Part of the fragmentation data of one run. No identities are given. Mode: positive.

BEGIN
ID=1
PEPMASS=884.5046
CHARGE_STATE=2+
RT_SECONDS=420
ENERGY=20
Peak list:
86.0952|15.8
130.0493|30.9
175.1174|15.8
199.1076|11.9
213.1915|17.4
244.0954|20.6
248.0898|13.2
249.0940|12.9
262.1056|23.5
265.1154|20.3
274.0384|18.0
277.0441|15.4
311.1253|15.1
327.1732|11.6
449.1781|12.5
485.7839|13.2
543.3159|15.8
569.2549|13.2
591.3651|12.5
603.2392|14.2
646.1772|11.9
677.4016|14.8
678.3892|18.3
679.4006|15.1
684.9579|17.7
741.7990|16.1
884.5075|100.0
981.4819|16.1
END

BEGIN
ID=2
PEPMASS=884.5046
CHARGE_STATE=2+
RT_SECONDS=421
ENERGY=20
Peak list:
147.0755|5.9
151.0748|4.3
155.0850|6.2
159.1114|5.5
246.1402|4.9
247.1431|6.2
265.1186|8.5
374.0979|6.1
419.1385|4.7
459.7028|4.4
467.1830|5.6
469.2785|4.2
489.8080|4.7
540.1812|5.1
544.3354|4.2
546.3466|5.2
565.2719|4.2
657.4021|5.8
677.3902|4.7
716.3625|5.3
734.9155|5.1
749.3142|5.0
866.5167|4.7
876.4984|4.8
884.5035|100.0
886.0101|21.7
886.5170|5.7
887.0078|4.4
END

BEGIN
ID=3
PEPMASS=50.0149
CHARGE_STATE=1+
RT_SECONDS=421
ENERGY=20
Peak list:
41.0016|1.0
43.9890|1.3
50.0150|100.0
END

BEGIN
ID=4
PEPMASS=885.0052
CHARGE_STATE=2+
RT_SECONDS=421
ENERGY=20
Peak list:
101.0728|5.1
121.0276|4.4
130.0493|9.3
146.0565|4.3
151.0769|6.7
155.0789|5.0
157.1093|5.2
159.1124|16.2
175.1172|4.4
229.1579|5.7
265.1151|8.4
274.0852|4.3
275.0949|4.4
282.0629|5.4
374.1373|4.9
405.1448|4.3
432.1278|4.4
469.2715|5.4
487.2196|4.4
583.2877|6.3
618.6776|5.1
633.3385|6.1
659.8826|4.3
661.6835|4.7
677.4135|8.9
677.8954|7.4
746.2548|4.4
885.0053|100.0
END

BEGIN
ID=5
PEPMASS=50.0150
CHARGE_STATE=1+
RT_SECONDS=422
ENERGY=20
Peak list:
41.0025|0.8
50.0150|100.0
END

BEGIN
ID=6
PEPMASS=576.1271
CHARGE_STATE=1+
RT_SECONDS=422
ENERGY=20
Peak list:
103.0540|5.1
105.0325|26.9
131.0486|13.9
134.0614|3.8
147.0087|6.0
163.0745|32.6
164.0793|5.1
174.0213|92.5
175.0249|6.6
177.0908|4.2
180.0524|4.2
180.0650|28.3
192.0304|11.7
198.0391|4.4
205.0848|12.0
218.0111|41.7
219.0143|4.3
223.0952|100.0
224.0995|6.4
235.0995|4.2
236.0226|7.6
309.0922|5.7
311.0972|3.8
353.0782|7.0
397.0693|87.9
398.0712|19.4
415.0779|31.9
416.0831|5.0
END

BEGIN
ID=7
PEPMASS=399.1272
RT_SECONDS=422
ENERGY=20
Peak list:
40.9616|16.7
41.0381|22.6
43.0539|16.7
55.0530|21.9
81.0323|17.4
93.0719|16.0
100.1103|17.4
131.0481|24.0
132.0797|20.1
136.0741|18.1
138.0893|17.7
159.0916|53.1
160.0570|16.0
170.0666|16.0
182.1541|16.0
191.0689|16.7
210.1470|54.5
213.1217|55.2
222.1111|41.0
223.0593|100.0
223.0962|22.2
223.1309|21.2
224.0654|26.4
224.1658|21.5
225.1109|59.7
272.1926|28.8
382.2297|31.2
399.1303|16.0
END

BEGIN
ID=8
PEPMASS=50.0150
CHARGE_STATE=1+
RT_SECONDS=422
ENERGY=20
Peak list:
43.9894|2.0
48.0004|0.9
50.0151|100.0
END

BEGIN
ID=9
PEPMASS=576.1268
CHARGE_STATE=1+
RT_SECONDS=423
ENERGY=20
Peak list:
103.0544|3.9
105.0326|21.2
117.0003|4.1
131.0481|5.6
137.0592|10.4
144.0102|4.4
147.0103|5.2
162.0543|4.3
163.0751|36.3
174.0217|70.7
175.0253|8.7
180.0652|21.9
192.0307|9.8
205.0866|8.1
218.0122|29.7
219.0156|3.1
223.0955|100.0
236.0228|7.1
287.0981|3.1
309.0894|3.0
310.0960|2.9
379.9213|3.5
397.0698|76.6
398.0727|14.6
399.0752|3.2
415.0828|22.9
416.0799|4.2
531.5280|2.9
END

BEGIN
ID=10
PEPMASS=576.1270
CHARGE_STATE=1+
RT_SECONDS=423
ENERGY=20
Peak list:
53.0394|2.8
105.0326|32.3
106.0413|3.1
131.0474|17.5
137.0596|7.8
141.0162|4.5
145.0629|3.6
163.0750|23.4
174.0220|82.4
175.0248|6.4
176.0673|3.3
180.0639|30.5
192.0322|8.5
193.0361|3.2
203.1601|2.8
205.0856|5.6
218.0110|34.8
223.0955|100.0
224.1008|7.2
236.0212|4.2
287.0988|4.6
309.0905|5.0
397.0688|72.8
397.1296|3.8
398.0714|20.6
399.1280|3.2
415.0819|39.4
416.0851|5.3
END

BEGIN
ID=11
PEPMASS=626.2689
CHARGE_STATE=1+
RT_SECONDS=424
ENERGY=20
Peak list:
105.0312|3.9
147.0705|4.3
156.0968|4.0
186.0504|4.0
222.0597|3.8
222.1037|5.0
226.7851|4.2
227.1379|3.6
253.0179|4.9
262.0903|4.7
273.1325|4.5
274.1245|3.6
287.1004|8.8
326.2095|12.1
355.0849|4.2
386.6600|5.0
406.2498|16.1
407.2480|7.6
449.1628|5.6
450.2364|76.8
451.2405|22.9
452.2558|5.3
453.1131|3.9
537.1680|4.7
584.9921|5.3
586.9527|4.4
618.3486|5.0
626.2687|100.0
END

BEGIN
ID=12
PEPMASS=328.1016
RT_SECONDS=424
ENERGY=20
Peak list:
41.0380|11.7
43.0184|25.8
44.0126|13.0
44.0488|39.9
45.0337|28.7
55.0535|11.7
57.0346|34.0
60.0810|23.7
70.0282|16.0
71.0125|22.9
81.0335|16.1
85.0287|73.5
110.0586|10.4
116.0491|12.3
134.0600|12.3
138.0902|9.4
141.0172|14.5
141.1018|25.4
148.0745|12.2
149.0921|9.2
152.0703|100.0
153.0746|11.1
154.0862|53.4
155.1171|15.3
167.1058|10.5
169.0979|12.9
183.1150|20.8
230.0778|9.9
END

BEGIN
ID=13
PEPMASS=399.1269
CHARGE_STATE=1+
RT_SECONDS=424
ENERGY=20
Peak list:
40.9633|39.8
45.0346|47.1
55.0538|72.5
61.0382|37.0
105.0333|46.4
112.0190|34.8
123.0435|43.5
130.0650|51.5
131.0482|57.2
135.0783|34.8
159.0898|44.2
161.0404|58.0
170.0571|42.0
182.1541|50.7
187.0645|34.8
190.0859|55.8
193.0645|43.5
205.0816|35.5
210.1465|50.7
222.1142|64.5
223.0576|55.8
223.0938|65.2
224.1628|39.1
225.1108|54.3
239.1171|34.8
283.1986|43.5
337.2126|55.8
382.2320|100.0
END

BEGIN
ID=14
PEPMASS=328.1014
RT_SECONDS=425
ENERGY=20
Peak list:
41.0384|6.2
43.0178|57.9
44.0498|38.3
45.0335|42.4
55.0185|8.0
55.0534|10.5
57.0339|23.8
57.0445|5.9
60.0807|36.1
70.0646|7.6
71.0130|7.2
73.0280|17.5
79.0540|9.8
85.0286|31.6
107.0846|8.7
110.0601|16.2
116.0474|7.6
134.0591|12.1
141.0176|17.7
141.1017|16.2
149.0963|8.7
152.0701|100.0
154.0865|34.8
155.1185|8.6
159.0292|8.8
169.0960|17.2
183.1104|13.7
282.1797|6.4
END

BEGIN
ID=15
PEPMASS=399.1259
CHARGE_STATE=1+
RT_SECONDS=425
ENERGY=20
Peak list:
43.0184|54.1
43.0541|65.1
45.0328|85.3
68.0504|54.1
72.0797|41.3
91.0522|45.9
105.0301|45.9
135.0933|44.0
136.0833|56.0
137.0600|47.7
147.0440|35.8
172.0758|45.9
182.1519|44.0
189.0573|44.9
191.0685|41.3
205.0505|44.0
207.1199|39.5
222.1119|70.6
223.0609|100.0
224.0929|36.7
231.1043|56.9
266.1040|45.9
270.1050|41.3
278.1061|47.7
300.1240|44.9
333.1998|73.4
337.2109|51.4
354.2408|55.1
END

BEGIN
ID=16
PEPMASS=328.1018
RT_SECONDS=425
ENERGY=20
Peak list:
42.0331|7.2
43.0178|16.1
44.0502|32.8
45.0332|22.8
55.0533|9.1
57.0335|23.5
57.0545|5.1
60.0801|16.5
61.0285|5.0
69.0336|7.2
71.0122|13.7
72.0802|14.8
73.0290|12.0
79.0546|7.5
85.0283|16.7
107.0851|6.2
110.0594|21.3
111.0636|5.1
134.0566|6.0
141.1014|17.5
148.0752|6.9
152.0694|100.0
154.0861|12.1
158.0950|7.1
169.0972|14.2
183.1098|9.8
197.0946|9.1
269.1396|10.0
END

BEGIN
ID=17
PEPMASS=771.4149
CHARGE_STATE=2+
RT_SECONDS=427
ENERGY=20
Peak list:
72.0818|14.2
86.0960|10.9
145.0586|12.7
159.1108|13.1
173.0914|18.7
179.0349|10.9
214.0805|16.9
235.1172|11.6
243.1294|10.5
244.0925|9.1
274.1008|9.8
407.7202|10.2
439.2673|9.5
489.2309|10.4
511.2099|10.5
511.2629|9.8
547.3195|9.3
572.2782|10.5
628.8302|14.7
705.6590|9.6
713.8793|10.4
714.3860|25.6
763.4374|9.5
771.4120|100.0
772.9207|18.0
773.1289|10.2
829.6907|9.6
1098.5773|11.8
END

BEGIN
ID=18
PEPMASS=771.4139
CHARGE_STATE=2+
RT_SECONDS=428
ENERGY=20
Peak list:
60.0451|22.3
70.0643|30.8
120.0788|15.8
123.0437|17.3
123.1168|14.7
141.0995|27.6
143.1043|14.4
173.0932|15.2
176.0695|15.5
199.1076|17.9
207.0927|15.5
268.1353|15.2
285.1560|36.1
292.1263|15.0
313.1491|35.2
416.2462|20.8
476.1749|16.7
658.9290|19.1
665.1732|20.2
685.3782|20.5
686.3757|39.3
699.8054|18.2
704.5961|20.8
713.8872|42.2
747.9429|16.7
751.0966|27.9
762.9023|14.4
771.4163|100.0
END

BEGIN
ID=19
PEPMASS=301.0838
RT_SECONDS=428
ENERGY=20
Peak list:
41.0397|13.3
43.0174|14.1
43.0538|26.9
44.0490|38.6
45.0575|20.1
55.0174|31.8
55.0530|56.5
56.0501|22.8
57.0328|24.7
58.9936|21.2
60.0812|25.8
67.0540|100.0
79.0525|14.4
80.0505|17.4
84.0422|29.9
84.0813|16.0
111.0905|14.1
126.0816|17.7
127.0210|17.4
130.0496|39.4
138.0541|99.2
147.0431|13.3
168.0475|34.5
170.0268|78.8
184.0773|14.1
213.0675|35.6
214.1305|13.6
242.0468|17.7
END

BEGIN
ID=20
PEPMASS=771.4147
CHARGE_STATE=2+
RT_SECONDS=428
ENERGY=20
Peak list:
70.0637|29.9
116.0700|17.4
123.1168|18.0
152.0738|16.2
173.0919|44.9
228.1296|15.3
232.0929|19.8
235.1714|15.0
243.0479|15.0
274.0910|25.1
292.1016|16.5
353.2184|15.0
454.7375|19.5
494.2735|15.9
598.5129|21.0
612.3677|15.9
620.3137|18.0
651.5595|17.7
685.3678|25.8
685.8754|18.3
699.3819|15.6
708.6390|15.6
713.8765|32.3
714.3857|21.0
769.3850|15.3
771.4104|100.0
772.9174|30.8
787.4411|19.5
END

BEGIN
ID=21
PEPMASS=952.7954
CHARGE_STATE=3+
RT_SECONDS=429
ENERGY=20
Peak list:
121.0266|20.3
126.0536|20.7
138.0560|26.0
139.0608|20.0
144.0637|29.8
168.0646|24.2
186.0744|50.5
204.0850|47.4
210.1251|19.3
216.0968|26.3
274.0921|83.5
292.1060|21.1
447.1718|24.6
463.9284|17.5
516.1971|19.3
599.6586|17.5
801.4112|34.0
802.0683|20.7
802.4161|23.5
853.4183|17.5
854.0063|25.6
855.7646|25.6
879.5797|20.0
952.7918|100.0
955.8266|22.8
985.5632|21.4
1075.2942|18.6
1202.6122|19.7
END

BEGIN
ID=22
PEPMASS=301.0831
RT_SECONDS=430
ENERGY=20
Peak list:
41.0386|31.6
43.0175|30.2
44.0498|34.3
47.9894|17.6
55.0176|41.8
55.0550|31.1
60.0822|24.5
67.0542|63.6
70.0657|21.2
79.0539|19.4
85.0238|21.5
124.0209|19.4
130.0480|17.9
133.1003|31.6
138.0547|40.9
142.0317|26.9
168.0482|26.9
170.0267|100.0
175.1135|17.9
180.1084|17.9
197.1269|23.3
198.1092|19.7
200.0706|17.6
213.0690|23.6
214.0736|27.2
242.0514|22.1
243.1324|20.6
254.0741|17.3
END

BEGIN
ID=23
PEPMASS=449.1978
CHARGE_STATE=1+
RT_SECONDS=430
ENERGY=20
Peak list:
41.0401|5.1
45.0333|4.3
55.0549|7.8
57.0322|5.1
70.0655|4.0
95.0163|4.2
105.0699|4.4
120.0894|4.1
130.0622|4.4
135.0789|5.0
148.0378|4.4
162.0907|4.0
165.0440|4.1
188.0906|4.0
237.1114|5.4
237.1817|4.0
241.0963|4.0
242.0443|4.0
252.1713|4.6
255.0806|4.1
273.1667|100.0
274.1032|4.1
274.1693|7.4
281.0893|4.7
311.1024|4.0
314.0750|4.5
440.7643|4.7
449.1980|20.2
END

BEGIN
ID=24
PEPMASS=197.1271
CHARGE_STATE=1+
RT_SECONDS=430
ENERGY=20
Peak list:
41.0391|61.0
43.0546|86.4
46.0367|89.8
49.9281|15.3
60.0455|71.2
88.8924|15.3
134.1033|55.9
138.0574|69.5
179.1066|100.0
END

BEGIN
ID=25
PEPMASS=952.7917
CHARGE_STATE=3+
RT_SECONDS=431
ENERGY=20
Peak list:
60.0444|32.1
126.0537|59.4
138.0549|96.7
151.0370|23.1
167.0349|34.0
204.0865|100.0
232.0801|34.4
274.0902|66.0
292.1013|52.8
348.1356|28.8
360.1565|23.6
395.2084|23.6
511.1536|26.0
591.3472|26.0
599.6604|44.3
754.7922|34.0
800.6493|24.5
801.4031|34.4
801.7410|58.5
802.0831|55.7
852.0031|26.0
861.3898|39.6
881.7537|35.4
882.4685|24.1
886.4595|25.5
924.7310|26.4
952.7956|78.8
1196.6340|26.4
END

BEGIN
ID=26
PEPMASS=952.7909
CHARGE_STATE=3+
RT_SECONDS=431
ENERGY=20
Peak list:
70.0302|21.8
126.0538|31.7
160.0928|22.5
167.1024|20.2
179.0324|17.9
187.1029|17.9
204.0858|100.0
215.1116|34.4
226.1602|21.4
241.0864|16.8
256.0803|58.0
274.0902|53.1
286.1425|18.3
292.1035|26.0
296.1154|18.3
339.1614|25.6
385.1709|21.0
508.3106|16.8
575.7053|25.2
801.4100|22.1
855.4167|18.3
855.7606|19.1
883.8380|18.7
889.6268|39.3
952.7969|31.7
1009.4855|20.2
1159.1348|16.8
1283.1399|21.0
END

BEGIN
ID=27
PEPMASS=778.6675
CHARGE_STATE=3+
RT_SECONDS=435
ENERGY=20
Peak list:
121.0284|48.2
130.0661|19.8
138.0542|22.8
150.0545|29.6
168.0672|16.7
172.0615|26.6
177.0524|17.9
179.0334|37.2
186.0742|17.2
187.1069|16.7
197.0449|45.2
204.0864|31.5
214.0731|16.9
215.0529|26.3
274.0920|100.0
275.0948|36.2
292.1013|72.9
293.1047|23.1
401.6915|16.5
530.2237|20.2
780.8143|16.9
794.8709|22.1
795.3765|36.9
813.0826|18.8
856.4396|18.1
875.9041|23.3
1021.4436|28.0
1021.9499|27.1
END

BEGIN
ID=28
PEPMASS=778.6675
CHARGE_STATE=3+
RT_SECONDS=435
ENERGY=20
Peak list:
56.0499|9.9
60.0435|8.8
70.0708|8.2
121.0275|15.7
123.0627|8.5
138.0557|8.9
151.0408|11.0
159.0914|9.8
167.0336|25.2
168.0583|8.5
196.0589|9.9
197.0438|13.9
204.0849|14.9
213.1221|8.8
227.1037|9.3
238.0702|8.0
274.0914|100.0
275.0959|10.2
292.1011|31.4
393.1780|9.1
794.8754|22.7
795.3806|14.0
856.4510|12.1
875.8992|14.0
876.3994|9.3
940.4161|9.3
940.9357|8.8
1021.9492|11.7
END

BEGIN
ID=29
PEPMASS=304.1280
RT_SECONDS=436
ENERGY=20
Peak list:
60.0804|2.3
83.0601|1.3
84.0435|1.5
85.0284|3.8
103.0539|2.2
128.0485|1.9
129.0657|3.4
130.0647|100.0
131.0679|8.5
147.0762|8.4
158.0595|4.3
175.0860|2.6
213.1015|2.7
241.0977|1.6
END

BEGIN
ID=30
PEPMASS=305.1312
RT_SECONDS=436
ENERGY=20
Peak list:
43.0181|1.9
44.0499|1.6
46.0654|1.5
53.0384|1.2
55.0541|4.8
56.0495|3.6
57.0331|1.7
60.0806|5.8
83.0608|2.4
84.0443|8.0
85.0283|10.9
103.0537|3.9
128.0491|2.0
129.0656|3.9
130.0646|100.0
131.0682|15.1
147.0760|11.5
158.0594|5.3
175.0859|3.1
213.1014|1.7
241.0968|3.5
END

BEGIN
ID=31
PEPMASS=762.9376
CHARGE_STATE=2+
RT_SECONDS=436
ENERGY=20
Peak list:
70.0643|26.1
123.9100|20.3
157.0598|17.2
183.1485|23.0
244.0909|21.6
265.1148|19.6
272.1129|21.6
288.1054|17.9
366.1393|19.2
433.8850|26.8
449.7614|17.2
609.5629|21.3
614.2531|23.0
646.8630|21.3
695.3949|25.4
703.4099|49.5
704.4053|21.0
729.3958|19.6
736.9029|21.3
754.4294|27.2
754.9530|17.5
757.4374|17.9
762.9345|100.0
764.4446|62.9
765.3662|18.6
765.8965|22.0
827.9390|18.6
1138.6591|28.2
END

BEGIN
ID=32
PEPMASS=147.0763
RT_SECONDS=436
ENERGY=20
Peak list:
60.7697|25.0
118.0704|100.0
END

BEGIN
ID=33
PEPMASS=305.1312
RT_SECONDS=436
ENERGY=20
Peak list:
41.0384|1.4
43.0180|2.4
44.0495|1.3
46.0649|1.6
53.0385|2.1
55.0542|14.2
56.0494|5.9
57.0335|3.1
58.0649|1.1
60.0807|16.3
83.0597|4.7
84.0444|10.9
85.0284|22.7
86.0319|2.0
101.0702|1.4
103.0535|4.0
128.0492|2.1
129.0655|4.3
130.0646|100.0
131.0681|13.7
145.0489|1.2
147.0757|11.6
158.0600|6.9
159.0629|1.5
175.0860|3.5
213.1015|2.4
227.1272|1.0
241.0965|3.2
END

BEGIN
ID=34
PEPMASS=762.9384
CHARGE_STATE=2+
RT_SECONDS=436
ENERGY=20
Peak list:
60.0573|10.2
72.0821|18.8
150.0894|10.4
185.1638|11.7
228.1340|9.7
246.1427|9.5
260.1985|9.0
299.0862|12.7
329.1889|14.2
330.2030|16.1
363.1601|12.5
387.2228|28.3
614.3478|9.7
647.3688|10.2
671.8189|9.3
689.4161|11.5
699.3831|9.7
703.4046|12.2
703.5406|11.7
703.9072|10.9
728.4875|17.2
762.9365|100.0
792.2736|10.6
814.4362|11.5
1025.5668|10.8
1121.6272|11.5
1173.0044|10.6
1196.6917|12.5
END

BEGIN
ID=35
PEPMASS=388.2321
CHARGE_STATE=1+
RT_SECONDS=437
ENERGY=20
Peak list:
42.0357|18.5
43.0536|15.4
44.0496|17.6
45.0337|33.0
53.0382|15.7
54.0411|16.7
55.0182|26.5
57.0342|25.3
59.0496|18.8
69.0342|21.3
119.0853|17.0
121.0633|26.5
121.1013|30.2
123.0805|15.1
130.0712|21.9
131.0859|15.1
132.0684|17.6
134.0615|15.4
153.0523|16.4
177.0525|16.1
191.1071|18.8
195.0936|18.2
211.0368|15.4
212.0336|16.7
212.0750|28.4
214.1451|15.4
293.1356|25.9
388.2310|100.0
END

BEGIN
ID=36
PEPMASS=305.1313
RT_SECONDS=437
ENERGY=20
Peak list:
41.0386|2.8
43.0180|3.4
44.0498|1.5
53.0388|1.6
55.0542|20.3
56.0495|5.4
57.0337|5.7
58.0649|2.5
59.0730|1.9
60.0809|20.9
83.0596|3.0
84.0445|11.2
85.0281|35.7
86.0322|1.9
101.0703|1.8
103.0536|6.2
128.0490|3.7
129.0652|5.1
130.0646|100.0
131.0680|18.6
145.0494|2.9
147.0762|10.9
158.0597|7.2
175.0865|4.0
213.1008|3.0
227.1264|2.2
241.0959|3.1
245.1369|1.6
END

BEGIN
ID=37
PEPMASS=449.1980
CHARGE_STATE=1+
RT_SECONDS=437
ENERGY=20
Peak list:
43.0187|1.8
44.0484|3.6
45.0344|1.7
55.0547|3.9
57.0691|1.8
69.0328|1.7
81.0333|1.8
85.0278|2.1
105.0691|2.7
139.0362|1.5
141.0188|1.8
148.0404|1.8
167.1040|2.2
175.0861|1.5
186.1003|1.8
258.0808|1.6
267.1198|1.5
272.0591|2.4
273.0753|3.9
273.1670|100.0
274.1689|8.3
275.1269|2.0
286.2034|3.5
288.1056|2.1
313.0548|1.5
318.0968|1.7
390.6751|1.8
449.1985|47.4
END

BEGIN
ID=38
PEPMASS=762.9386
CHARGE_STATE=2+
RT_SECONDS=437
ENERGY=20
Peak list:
72.0807|9.2
84.0800|8.4
86.0964|8.3
127.0858|8.4
145.0620|8.0
155.0791|32.9
183.1485|25.6
184.1500|8.1
185.1654|9.4
314.1201|9.4
326.1111|8.0
330.2041|26.9
331.1268|9.4
385.1659|8.7
387.2211|13.8
387.6988|8.0
492.2531|11.1
599.3236|9.5
655.0426|12.9
680.3295|11.8
689.4026|14.1
689.9208|9.8
703.4067|16.6
703.9113|11.2
743.2171|8.7
754.4224|9.0
760.4651|9.2
762.9365|100.0
END

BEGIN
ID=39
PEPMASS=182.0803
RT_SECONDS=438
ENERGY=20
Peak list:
41.0389|38.4
41.6387|17.0
42.6099|11.6
51.0238|36.6
52.0323|21.4
53.0389|100.0
56.0570|48.2
61.0113|54.4
66.9410|8.0
77.0366|17.0
78.0425|35.7
79.0551|46.4
83.0866|33.0
105.0327|43.8
107.0474|100.0
152.0928|32.2
END

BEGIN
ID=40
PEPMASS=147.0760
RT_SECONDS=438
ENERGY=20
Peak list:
43.0176|100.0
51.0323|89.1
54.6596|16.4
63.0241|83.7
65.0462|92.7
77.0387|54.5
80.0490|65.4
83.3563|16.4
84.0450|72.7
89.0375|60.0
91.0557|89.1
119.0479|76.4
END

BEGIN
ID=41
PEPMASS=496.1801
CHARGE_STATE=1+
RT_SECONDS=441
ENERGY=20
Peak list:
119.0475|3.6
123.0447|4.6
124.9984|4.3
130.0518|3.3
130.0638|3.4
131.1147|4.0
132.0570|4.0
133.0643|4.6
137.0576|4.2
151.0984|4.5
152.0697|3.6
153.0676|5.1
160.0513|13.4
171.0431|8.9
175.0729|6.4
188.0468|5.5
197.0768|3.4
203.0699|100.0
204.0732|29.2
205.0729|5.4
269.0433|4.2
283.1328|3.4
295.1080|3.4
301.1082|3.4
320.1470|14.6
321.1512|4.9
449.6982|4.3
496.1784|9.5
END

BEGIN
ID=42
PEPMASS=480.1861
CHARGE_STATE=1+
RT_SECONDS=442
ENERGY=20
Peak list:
45.0335|8.3
55.0542|3.9
85.0277|3.9
135.1149|3.4
137.0588|3.2
139.0494|3.8
143.0491|11.3
147.0645|3.2
147.0796|7.1
160.0512|15.1
161.0600|6.8
163.0743|3.3
171.0434|10.2
175.0756|10.5
188.0437|3.4
192.0653|4.2
203.0697|100.0
204.0733|14.1
221.0797|4.9
225.0631|3.1
262.1012|3.6
264.0997|3.2
286.0988|3.4
303.1258|3.3
304.1530|72.7
305.1581|11.8
379.0993|13.6
480.1865|46.0
END

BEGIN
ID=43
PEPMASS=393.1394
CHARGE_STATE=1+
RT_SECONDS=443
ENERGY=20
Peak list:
42.0338|17.8
43.0188|26.7
43.0547|20.5
45.0338|27.7
57.0342|18.8
61.0300|20.5
95.0839|46.2
99.0402|17.5
114.0658|24.3
128.0498|23.3
144.0422|18.2
159.0907|34.9
164.0960|19.9
173.1063|17.8
181.0847|20.9
188.0803|50.7
216.9981|20.9
218.1199|25.7
233.1197|17.8
241.0726|18.5
251.1270|18.5
259.0823|47.6
332.1302|21.6
335.1216|26.7
375.1295|24.7
375.1558|23.3
378.1300|36.6
393.1385|100.0
END

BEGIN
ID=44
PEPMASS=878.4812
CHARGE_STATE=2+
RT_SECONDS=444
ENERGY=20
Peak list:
127.0913|9.5
162.1411|10.5
183.1497|26.6
204.0859|13.6
213.1573|9.1
214.0803|16.9
220.1015|10.3
232.0937|17.5
286.0862|10.9
290.0995|9.9
303.1675|15.0
330.2014|15.5
331.1625|13.2
406.1790|9.1
478.2100|11.1
506.1337|9.3
571.2563|9.3
615.3559|12.6
691.3783|13.8
711.3791|10.5
717.0033|10.5
819.4559|9.5
825.3226|10.1
841.0513|13.0
878.4788|100.0
882.0725|11.3
945.4516|9.5
1001.5297|10.7
END

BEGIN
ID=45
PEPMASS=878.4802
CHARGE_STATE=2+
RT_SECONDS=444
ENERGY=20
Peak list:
70.0642|10.1
71.0686|14.8
73.0286|8.8
130.0514|9.9
155.0799|33.2
183.1464|12.5
186.1896|9.4
211.1445|24.2
233.0748|9.0
268.1664|8.3
274.0925|18.2
313.1504|12.0
329.1779|8.3
383.1385|9.2
385.1569|10.1
387.2226|20.5
416.2164|10.4
513.6041|9.9
642.8660|8.7
733.5227|10.6
776.2477|9.5
789.4240|10.6
805.9498|9.0
821.8406|9.9
824.3653|10.4
832.3814|12.0
878.4793|100.0
879.9977|12.9
END

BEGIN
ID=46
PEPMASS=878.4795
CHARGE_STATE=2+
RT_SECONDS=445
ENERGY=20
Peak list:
60.0449|11.1
155.0801|8.9
162.0593|6.0
168.1027|5.4
183.1464|12.5
192.0883|7.0
204.0857|11.9
204.1104|6.9
211.1438|9.1
232.0916|9.4
268.1644|16.2
274.0897|5.9
291.0770|6.9
295.1318|5.6
313.1453|6.1
330.2031|12.3
331.1619|5.6
340.1848|5.7
470.1996|7.1
580.3871|5.5
609.8051|5.5
698.2147|5.9
754.8957|6.2
760.6299|7.2
819.4458|6.8
878.4803|100.0
879.9886|10.3
940.5089|7.7
END

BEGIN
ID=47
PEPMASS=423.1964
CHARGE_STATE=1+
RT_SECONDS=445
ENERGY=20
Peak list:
44.9796|26.1
45.0334|50.9
56.0652|28.8
67.0536|43.2
67.0821|26.1
81.0325|25.2
84.0797|76.1
122.1073|29.7
123.0791|51.4
125.0939|29.3
161.0568|24.3
175.1096|25.7
175.1240|31.5
189.0897|28.4
189.1229|53.6
195.1373|23.4
222.1091|23.9
227.1570|23.4
232.0654|26.1
235.0801|26.1
248.0926|26.6
249.1458|24.3
254.1561|74.3
259.1328|32.9
318.1524|58.1
359.1963|68.5
405.1795|29.7
423.1983|100.0
END

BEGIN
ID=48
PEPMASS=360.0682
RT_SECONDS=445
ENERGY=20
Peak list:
41.0398|16.5
43.0181|24.0
43.0277|12.3
44.0414|19.4
44.0493|100.0
45.0217|13.3
55.0170|11.0
55.0540|29.4
58.0655|11.2
67.0566|16.2
69.0442|11.0
69.0698|20.6
84.0438|12.1
86.0955|23.1
113.0225|12.5
117.0697|11.9
129.0694|12.5
141.1018|26.2
169.0967|35.2
182.0953|11.9
183.1150|19.6
184.0351|20.2
184.0738|24.0
184.1353|11.5
199.1200|17.3
201.1261|51.9
241.5896|11.2
273.1209|20.6
END

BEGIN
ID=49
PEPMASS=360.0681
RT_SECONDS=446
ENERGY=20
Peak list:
44.0496|100.0
55.0544|35.4
57.0356|18.7
79.0549|15.4
86.0964|17.0
95.0842|14.6
113.0955|18.7
137.0605|23.1
141.1020|48.6
157.1215|19.8
166.0859|22.5
169.0972|29.7
174.0895|20.3
183.0913|15.9
184.0378|34.9
197.1064|20.6
199.0204|56.1
201.1233|49.2
212.1073|20.9
212.1254|15.1
227.0833|14.0
236.1217|18.1
254.1600|14.0
255.1126|22.0
273.1212|45.6
301.1182|54.7
315.1578|22.0
343.1864|16.8
END

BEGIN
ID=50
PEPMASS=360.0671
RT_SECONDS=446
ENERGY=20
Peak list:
42.0329|11.1
43.0176|49.7
44.0492|100.0
60.0800|18.3
70.0649|20.1
72.0780|11.1
124.0706|15.7
157.1229|11.3
164.0699|18.7
169.0966|17.3
184.0352|15.5
184.0746|12.5
188.0863|13.3
199.0866|32.6
200.0918|19.3
201.1034|13.5
201.1245|18.1
240.0881|13.3
241.0994|12.7
253.0932|13.9
255.1103|15.9
257.0945|14.5
273.1227|20.9
283.1068|35.6
301.1180|45.3
315.1314|17.9
343.1300|11.1
344.1290|11.3
END

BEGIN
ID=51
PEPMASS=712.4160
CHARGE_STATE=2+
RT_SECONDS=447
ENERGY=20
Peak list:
70.0647|22.9
76.4569|12.7
88.0377|13.2
127.0848|20.7
155.0808|24.5
183.1462|17.3
185.1649|18.2
202.1174|13.9
229.1199|13.2
229.1549|100.0
263.0986|20.2
286.1777|22.5
298.1937|15.7
324.1901|12.3
345.1131|12.5
399.2584|21.8
513.3041|20.9
524.7381|12.3
598.3462|16.4
600.7412|13.0
689.4111|17.3
703.4067|15.2
712.4106|60.0
714.9265|12.7
814.1534|12.3
911.5318|15.2
1025.5630|13.2
1195.6919|12.3
END

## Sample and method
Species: Homo sapiens
Acquired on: Bruker TIMS tof MS
Study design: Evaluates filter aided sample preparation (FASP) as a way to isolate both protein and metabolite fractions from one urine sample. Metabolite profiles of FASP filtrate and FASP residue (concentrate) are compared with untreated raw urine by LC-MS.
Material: urine
Extract: FASP residue (concentrate)
This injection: chromatography: Reversed phase; Bruker Intensity Solo 1.8 C18-2 (2.1 × 100 mm 1.8 μm 90 Å)
Study: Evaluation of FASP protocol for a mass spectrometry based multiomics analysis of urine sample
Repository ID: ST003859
